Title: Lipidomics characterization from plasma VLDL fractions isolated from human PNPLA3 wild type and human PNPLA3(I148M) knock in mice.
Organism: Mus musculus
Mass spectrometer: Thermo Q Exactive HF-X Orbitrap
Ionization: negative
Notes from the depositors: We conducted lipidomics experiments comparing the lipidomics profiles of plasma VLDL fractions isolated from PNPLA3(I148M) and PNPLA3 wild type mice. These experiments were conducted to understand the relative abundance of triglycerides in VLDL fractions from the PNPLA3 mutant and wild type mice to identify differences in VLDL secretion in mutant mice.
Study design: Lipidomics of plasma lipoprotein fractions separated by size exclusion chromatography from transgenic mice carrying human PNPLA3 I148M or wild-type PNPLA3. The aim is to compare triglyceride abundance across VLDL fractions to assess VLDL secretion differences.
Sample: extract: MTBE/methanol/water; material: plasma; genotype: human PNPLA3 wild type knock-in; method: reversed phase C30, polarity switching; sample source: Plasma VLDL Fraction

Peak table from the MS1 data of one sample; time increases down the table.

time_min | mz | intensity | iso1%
24.45 | 486.9523 | 7.7e4 | -
24.47 | 414.1248 | 1.5e5 | -
24.47 | 273.1207 | 1.3e5 | -
24.47 | 595.5684 | 1.0e5 | -
24.47 | 578.8696 | 8.5e4 | -
24.47 | 585.5349 | 7.7e4 | -
24.48 | 383.1186 | 8.2e4 | -
24.50 | 428.1017 | 1.1e5 | -
24.50 | 248.8299 | 1.1e5 | -
24.50 | 444.9736 | 8.1e4 | -
24.50 | 586.9037 | 7.1e4 | -
24.50 | 202.9179 | 7.1e4 | -
24.51 | 579.5731 | 1.3e5 | -
24.53 | 514.9218 | 1.4e5 | -
24.53 | 440.4194 | 1.2e5 | -
24.53 | 427.1566 | 1.0e5 | -
24.54 | 358.0869 | 1.1e5 | -
24.54 | 253.0891 | 1.1e5 | -
24.54 | 490.8585 | 8.6e4 | -
24.54 | 748.6202 | 7.3e4 | -
24.56 | 266.9106 | 8.4e4 | -
24.59 | 249.0232 | 9.5e4 | -
24.59 | 439.8891 | 8.4e4 | -
24.60 | 524.5137 | 1.0e5 | -
24.60 | 399.9602 | 1.0e5 | -
24.60 | 208.0494 | 6.2e4 | -
24.62 | 224.9980 | 2.0e5 | -
24.62 | 736.5863 | 1.3e5 | -
24.62 | 570.5172 | 1.3e5 | -
24.62 | 482.4667 | 1.2e5 | -
24.62 | 246.9775 | 8.7e4 | -
24.62 | 333.9384 | 7.6e4 | -
24.62 | 719.7309 | 6.8e4 | -
24.63 | 570.8907 | 8.8e4 | -
24.63 | 715.6141 | 8.5e4 | -
24.64 | 496.4826 | 1.2e5 | -
24.64 | 594.9642 | 1.0e5 | -
24.64 | 456.8979 | 9.7e4 | -
24.66 | 356.9814 | 5.8e4 | -
24.67 | 315.0819 | 1.1e5 | -
24.67 | 497.4401 | 1.0e5 | -
24.67 | 585.5350 | 1.0e5 | -
24.67 | 258.1212 | 9.2e4 | -
24.67 | 294.9534 | 8.1e4 | -
24.69 | 486.4235 | 1.6e5 | -
24.69 | 286.1161 | 9.8e4 | -
24.69 | 947.9384 | 7.6e4 | -
24.70 | 429.3574 | 9.9e4 | -
24.70 | 606.8482 | 8.6e4 | -
24.70 | 201.1130 | 7.2e4 | -
24.72 | 384.0838 | 6.9e4 | -
24.73 | 613.5664 | 1.0e5 | -
24.73 | 301.5255 | 1.0e5 | -
24.75 | 471.4047 | 1.9e5 | -
24.75 | 262.0750 | 1.2e5 | -
24.75 | 510.4976 | 8.9e4 | -
24.75 | 301.0767 | 7.1e4 | -
24.76 | 506.8722 | 1.1e5 | -
24.76 | 466.9446 | 9.5e4 | -
24.76 | 458.3924 | 8.8e4 | -
24.76 | 237.0877 | 8.7e4 | -
24.79 | 572.8875 | 9.2e4 | -
24.80 | 317.0823 | 2.2e5 | -
24.80 | 598.5489 | 1.2e5 | -
24.80 | 250.9644 | 9.1e4 | -
24.80 | 315.1423 | 8.7e4 | -
24.82 | 231.1100 | 1.7e5 | -
24.82 | 539.5053 | 1.4e5 | -
24.82 | 838.9488 | 1.2e5 | -
24.82 | 586.8377 | 1.2e5 | -
24.82 | 229.9159 | 9.5e4 | -
24.83 | 249.1497 | 1.2e5 | -
24.83 | 257.1256 | 1.0e5 | -
24.83 | 892.8787 | 9.4e4 | -
24.83 | 521.9147 | 9.4e4 | -
24.83 | 331.1130 | 8.4e4 | -
24.85 | 460.8919 | 9.9e4 | -
24.85 | 394.9763 | 9.1e4 | -
24.86 | 625.5772 | 1.8e5 | -
24.86 | 567.5370 | 1.1e5 | -
24.86 | 262.9896 | 1.0e5 | -
24.86 | 262.1237 | 9.5e4 | -
24.86 | 457.1670 | 8.4e4 | -
24.86 | 267.0107 | 8.3e4 | -
24.88 | 247.0941 | 1.2e5 | -
24.88 | 714.6247 | 9.5e4 | -
24.88 | 300.9760 | 8.9e4 | -
24.88 | 593.5886 | 8.7e4 | -
24.88 | 489.9302 | 7.5e4 | -
24.88 | 362.9417 | 7.2e4 | -
24.89 | 236.1056 | 1.1e5 | -
24.89 | 315.0819 | 1.1e5 | -
24.89 | 681.6404 | 1.1e5 | -
24.89 | 486.9525 | 1.0e5 | -
24.89 | 510.4981 | 9.2e4 | -
24.89 | 208.0494 | 7.3e4 | -
24.91 | 243.0604 | 1.1e5 | -
24.91 | 236.9297 | 1.1e5 | -
24.91 | 399.9602 | 1.1e5 | -
24.91 | 230.0415 | 9.9e4 | -
